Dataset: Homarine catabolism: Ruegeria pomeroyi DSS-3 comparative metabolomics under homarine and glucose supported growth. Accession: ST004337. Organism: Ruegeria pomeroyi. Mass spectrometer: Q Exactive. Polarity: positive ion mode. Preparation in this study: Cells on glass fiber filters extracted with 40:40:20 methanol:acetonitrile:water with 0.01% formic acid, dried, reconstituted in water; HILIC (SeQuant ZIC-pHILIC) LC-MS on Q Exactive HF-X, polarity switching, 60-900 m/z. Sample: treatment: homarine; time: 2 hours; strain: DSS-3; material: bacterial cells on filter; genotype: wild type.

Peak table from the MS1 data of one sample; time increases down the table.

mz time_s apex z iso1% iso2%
263.128 93 5.4e4 - - -
119.086 93 5.3e4 - - -
274.274 93 5.1e4 - - -
119.069 93 4.7e4 - - -
307.211 94 1.6e5 - - -
249.170 94 1.5e5 - - -
115.076 94 1.3e5 - - -
305.160 94 1.2e5 - - -
346.222 94 1.1e5 - - -
336.202 94 1.0e5 - - -
271.169 94 9.8e4 - - -
209.154 94 9.5e4 - - -
452.213 94 9.5e4 - - -
123.081 94 9.0e4 - - -
332.186 94 8.5e4 - - -
490.322 94 8.3e4 - - -
394.208 94 8.2e4 - - -
211.169 94 7.6e4 - - -
141.001 94 6.9e4 - - -
316.190 94 6.8e4 - - -
356.192 94 6.7e4 - - -
370.280 94 6.6e4 - - -
202.144 94 6.3e4 - - -
303.159 94 6.1e4 - - -
468.244 94 6.0e4 - - -
121.101 94 5.6e4 - - -
151.112 94 5.0e4 - - -
394.171 94 4.3e4 - - -
101.060 95 1.4e5 - - -
321.155 95 1.4e5 - - -
323.189 95 1.3e5 - - -
289.201 95 1.2e5 - - -
370.244 95 1.0e5 - - -
363.213 95 9.9e4 - - -
386.275 95 8.3e4 - - -
235.169 95 6.8e4 - - -
442.229 95 6.7e4 - - -
105.045 95 6.2e4 - - -
495.343 95 5.9e4 - - -
109.065 95 5.2e4 - - -
250.129 95 4.7e4 - - -
149.096 95 3.3e4 - - -
239.128 96 1.8e5 - - -
207.159 96 1.1e5 - - -
327.257 96 9.5e4 - - -
285.148 96 8.9e4 - - -
310.186 96 8.4e4 - - -
430.301 96 6.8e4 - - -
564.359 96 6.6e4 - - -
223.169 96 6.5e4 - - -
233.175 96 6.4e4 - - -
105.070 96 5.7e4 - - -
400.255 96 5.6e4 - - -
213.112 96 5.5e4 - - -
172.170 96 4.9e4 - - -
458.296 96 4.5e4 - - -
370.207 97 1.5e5 - - -
222.134 97 1.2e5 - - -
234.134 97 1.0e5 - - -
173.081 97 8.1e4 - - -
231.159 97 7.6e4 - - -
171.102 97 7.4e4 - - -
153.091 97 7.3e4 - - -
105.034 97 6.9e4 - - -
211.133 97 6.6e4 - - -
534.349 97 6.0e4 - - -
262.165 97 5.9e4 - - -
246.170 97 5.8e4 - - -
139.112 97 5.8e4 - - -
350.182 97 5.7e4 - - -
188.128 97 5.2e4 - - -
150.027 97 5.2e4 - - -
412.218 97 4.7e4 - - -
252.181 97 4.6e4 - - -
229.107 98 1.9e5 - - -
222.143 98 1.8e5 - - -
296.207 98 1.5e5 - - -
396.223 98 1.3e5 - - -
276.144 98 1.2e5 - - -
294.191 98 1.1e5 - - -
91.055 98 8.9e4 - - -
107.071 98 8.4e4 - - -
97.065 98 7.6e4 - - -
181.122 98 7.2e4 - - -
230.248 98 6.8e4 - - -
191.128 98 6.3e4 - - -
307.187 98 5.8e4 - - -
111.081 98 5.1e4 - - -
334.150 98 5.0e4 - - -
454.228 98 4.5e4 - - -
518.353 98 3.9e4 - - -
211.097 99 1.8e5 - - -
428.212 99 9.7e4 - - -
398.202 99 8.5e4 - - -
254.160 99 8.5e4 - - -
444.281 99 8.4e4 - - -
270.316 99 8.3e4 - - -
259.118 99 8.1e4 - - -
402.270 99 7.5e4 - - -
237.133 99 6.4e4 - - -
187.127 99 5.5e4 - - -
225.196 99 5.0e4 - - -
182.154 99 4.5e4 - - -
327.105 99 4.3e4 - - -
133.101 99 4.3e4 - - -
322.150 99 1.8e5 - - -
416.249 99 9.7e4 - - -
169.086 99 8.8e4 - - -
416.285 99 6.7e4 - - -
368.191 99 5.0e4 - - -
191.164 99 3.8e4 - - -
520.333 100 1.2e5 - - -
356.228 100 6.8e4 - - -
328.233 100 6.5e4 - - -
87.045 100 5.9e4 - - -
440.212 100 4.5e4 - - -
89.060 100 4.2e4 - - -
180.159 101 1.9e5 - - -
200.165 101 1.6e5 - - -
342.249 101 1.1e5 - - -
144.138 101 1.0e5 - - -
169.122 101 7.6e4 - - -
170.154 101 7.1e4 - - -
109.102 101 6.7e4 - - -
73.066 101 5.8e4 - - -
137.096 101 4.4e4 - - -
226.180 102 1.9e5 - - -
340.160 102 1.2e5 - - -
282.155 102 1.0e5 - - -
372.259 102 8.7e4 - - -
123.117 102 7.7e4 - - -
95.086 102 7.3e4 - - -
358.244 102 6.4e4 - - -
194.154 102 6.3e4 - - -
326.181 102 6.3e4 - - -
186.149 102 6.0e4 - - -
180.102 102 5.8e4 - - -
214.180 102 5.8e4 - - -
252.144 102 4.5e4 - - -
357.116 102 4.2e4 - - -
204.102 102 4.1e4 - - -
538.286 102 3.6e4 - - -
351.217 102 3.2e4 - - -
476.307 103 1.9e5 - - -
282.191 103 1.1e5 - - -
280.139 103 8.1e4 - - -
107.086 103 5.8e4 - - -
317.123 103 4.9e4 - - -
177.112 103 4.9e4 - - -
245.102 103 4.6e4 - - -
298.186 103 4.5e4 - - -
336.217 103 4.1e4 - - -
371.132 103 3.8e4 - - -
237.170 103 3.7e4 - - -
168.138 103 3.5e4 - - -
199.170 103 3.2e4 - - -
198.185 104 1.5e5 - - -
183.102 104 1.0e5 - - -
372.223 104 7.5e4 - - -
198.149 104 7.0e4 - - -
149.117 104 6.6e4 - - -
484.239 104 4.5e4 - - -
264.144 104 4.5e4 - - -
218.139 104 3.8e4 - - -
288.290 104 3.6e4 - - -
184.133 104 3.2e4 - - -
226.870 104 3.1e4 - - -
396.187 104 2.8e4 - - -
221.170 105 5.0e4 - - -
286.157 105 4.6e4 - - -
346.186 105 4.4e4 - - -
396.395 105 3.0e4 - - -
328.197 106 8.1e4 - - -
155.107 106 5.8e4 - - -
150.091 106 5.3e4 - - -
154.123 106 4.6e4 - - -
197.117 106 3.9e4 - - -
137.107 106 3.5e4 - - -
196.118 106 3.0e4 - - -
268.176 107 1.1e5 - - -
604.245 107 6.4e4 - - -
140.107 107 4.5e4 - - -
356.155 107 4.2e4 - - -
442.229 107 3.7e4 - - -
223.154 107 3.2e4 - - -
216.196 108 7.1e4 - - -
117.091 108 4.9e4 - - -
261.133 108 3.4e4 - - -
124.112 108 3.3e4 - - -
141.091 108 3.0e4 - - -
210.170 109 1.7e5 - - -
310.150 109 5.3e4 - - -
314.218 109 3.5e4 - - -
162.128 109 3.0e4 - - -
165.147 109 2.4e4 - - -
200.122 109 2.3e4 - - -
128.071 109 2.0e4 - - -
146.118 110 1.7e5 - - -
190.032 110 6.2e4 - - -
134.090 110 6.1e4 - - -
135.102 110 6.0e4 - - -
340.197 110 5.3e4 - - -
158.097 110 5.3e4 - - -
158.118 110 5.2e4 - - -
165.112 110 5.2e4 - - -
148.112 110 4.8e4 - - -
302.196 111 1.3e5 - - -
354.176 111 9.4e4 - - -
142.123 111 8.0e4 - - -
219.057 111 8.0e4 - - -
172.133 111 5.6e4 - - -
394.171 111 5.1e4 - - -
285.095 111 4.0e4 - - -
430.228 111 2.9e4 - - -
260.186 111 2.8e4 - - -
212.165 112 6.4e4 - - -
117.055 112 5.6e4 - - -
327.201 112 5.1e4 - - -
207.059 112 4.1e4 - - -
133.064 112 3.0e4 - - -
298.157 112 2.9e4 - - -
182.139 112 2.8e4 - - -
112.112 112 2.4e4 - - -
302.185 113 3.2e4 - - -
134.097 113 2.9e4 - - -
157.134 113 2.7e4 - - -
128.107 114 4.3e4 - - -
308.134 114 3.2e4 - - -
191.031 114 3.0e4 - - -
142.098 114 2.9e4 - - -
159.113 114 2.7e4 - - -
125.060 114 2.6e4 - - -
247.165 114 2.2e4 - - -
108.081 115 1.1e5 - - -
197.122 115 6.1e4 - - -
144.081 115 4.8e4 - - -
160.133 115 3.4e4 - - -
113.108 115 2.3e4 - - -
587.310 115 2.1e4 - - -
283.175 115 1.0e5 - - -
273.094 115 7.7e4 - - -
168.102 115 5.2e4 - - -
148.106 115 2.8e4 - - -
617.467 115 2.1e4 - - -
98.097 115 1.8e4 - - -
233.102 116 6.4e4 - - -
324.166 116 5.9e4 - - -
179.128 116 5.4e4 - - -
268.139 116 3.6e4 - - -
196.154 116 3.5e4 - - -
209.139 116 3.4e4 - - -
193.128 116 3.2e4 - - -
149.096 116 3.0e4 - - -
222.113 116 2.1e4 - - -
275.175 116 1.9e4 - - -
125.096 117 6.6e4 - - -
289.128 117 6.2e4 - - -
236.113 117 5.6e4 - - -
164.107 117 2.1e4 - - -
143.107 118 1.5e5 - - -
380.155 118 1.3e5 1 19 -
326.217 118 8.2e4 - - -
343.296 118 7.7e4 1 27 -
225.110 118 6.5e4 - - -
329.121 118 5.2e4 - - -
195.081 118 3.1e4 - - -
126.092 118 3.1e4 - - -
120.081 118 3.0e4 - - -
263.113 118 2.2e4 - - -
166.123 118 2.2e4 - - -
305.123 118 2.1e4 - - -
65.027 118 2.1e4 - - -
424.363 118 1.7e4 - - -
248.186 118 1.7e4 - - -
192.160 119 1.0e5 - - -
356.192 119 7.6e4 - - -
85.065 119 3.1e4 - - -
220.154 119 2.4e4 - - -
148.076 119 2.2e4 - - -
495.344 119 2.2e4 - - -
315.105 119 2.1e4 - - -
248.222 120 8.6e4 - - -
185.117 120 5.6e4 - - -
130.065 120 4.8e4 - - -
229.191 120 4.6e4 - - -
345.116 120 4.1e4 - - -
343.153 120 2.4e4 - - -
123.097 120 2.2e4 - - -
166.050 120 2.0e4 - - -
85.040 120 2.0e4 - - -
216.067 120 1.9e4 - - -
296.170 121 1.7e5 1 16 -
256.176 121 1.3e5 - - -
116.107 121 6.7e4 - - -
150.085 121 3.0e4 - - -
187.087 121 2.8e4 - - -
448.274 121 2.3e4 - - -
511.339 121 2.2e4 - - -
194.081 121 2.0e4 - - -
163.123 121 1.9e4 - - -
126.103 121 1.8e4 - - -
119.086 121 1.6e4 - - -
210.058 121 1.6e4 - - -
174.149 122 4.5e4 - - -
344.192 122 2.7e4 - - -
306.181 122 2.5e4 - - -
165.066 122 2.2e4 - - -
244.227 122 2.2e4 - - -
189.139 122 2.1e4 - - -
111.044 122 2.0e4 - - -
95.050 123 2.4e4 - - -
191.092 124 5.8e4 - - -
396.187 124 3.1e4 - - -
338.145 124 2.9e4 - - -
117.091 124 2.5e4 - - -
197.097 124 2.0e4 - - -
240.087 125 7.9e4 - - -
152.128 125 6.9e4 - - -
82.053 125 5.2e4 - - -
157.084 125 4.1e4 - - -
164.084 125 3.6e4 - - -
226.129 125 3.5e4 - - -
269.100 125 3.0e4 - - -
117.103 125 2.7e4 - - -
218.212 125 2.2e4 - - -
96.056 125 2.1e4 - - -
113.060 125 2.0e4 - - -
420.332 125 1.9e4 - - -
355.369 125 1.8e4 - - -
151.123 125 1.8e4 - - -
383.218 125 1.7e4 - - -
135.102 126 6.7e4 - - -
199.040 126 5.8e4 - - -
229.107 126 4.9e4 - - -
290.160 126 4.1e4 - - -
182.139 126 2.7e4 - - -
155.118 127 1.1e5 - - -
96.081 127 4.6e4 - - -
240.181 127 4.5e4 - - -
165.112 127 4.0e4 - - -
238.165 127 3.5e4 - - -
176.128 127 2.8e4 - - -
360.223 127 2.3e4 - - -
181.123 127 2.2e4 - - -
170.154 127 2.2e4 - - -
278.211 127 2.0e4 - - -
211.097 127 1.9e4 - - -
346.175 127 1.8e4 - - -
292.176 127 1.7e4 - - -
72.045 127 1.7e4 - - -
172.153 127 1.6e4 - - -
89.060 128 1.3e5 - - -
174.113 128 6.4e4 - - -
382.171 128 6.3e4 - - -
124.076 128 5.6e4 - - -
335.134 128 4.5e4 - - -
144.928 128 3.1e4 - - -
95.019 128 2.5e4 - - -
330.264 128 2.2e4 - - -
167.154 128 1.9e4 - - -
209.122 129 7.2e4 - - -
184.097 129 3.4e4 - - -
302.148 129 2.4e4 - - -
387.126 129 2.2e4 - - -
438.379 129 2.2e4 - - -
375.127 129 1.9e4 - - -
445.165 129 1.9e4 - - -
199.169 129 1.8e4 - - -
213.147 129 1.7e4 - - -
300.165 130 1.1e5 - - -
283.139 130 7.1e4 - - -
152.107 130 4.7e4 - - -
133.076 130 4.4e4 - - -
247.118 130 3.2e4 - - -
181.127 130 3.1e4 - - -
211.108 130 2.5e4 - - -
400.888 130 2.5e4 - - -
371.327 130 2.3e4 - - -
258.279 130 2.2e4 - - -
76.076 130 1.9e4 - - -
138.091 130 1.7e5 - - -
261.121 131 1.9e5 1 11 -
267.108 131 1.4e5 - - -
284.197 131 1.3e5 - - -
289.089 131 1.2e5 - - -
181.026 131 1.2e5 - - -
312.165 131 1.2e5 - - -
156.102 131 6.9e4 - - -
136.103 131 6.2e4 - - -
256.166 131 5.3e4 - - -
198.053 131 4.9e4 - - -
213.117 131 4.2e4 - - -
169.086 131 4.2e4 - - -
277.095 131 3.5e4 - - -
358.207 131 3.3e4 - - -
222.053 131 2.9e4 - - -
280.165 131 2.8e4 - - -
298.150 132 1.4e5 - - -
203.139 132 1.2e5 - - -
175.108 132 7.0e4 - - -
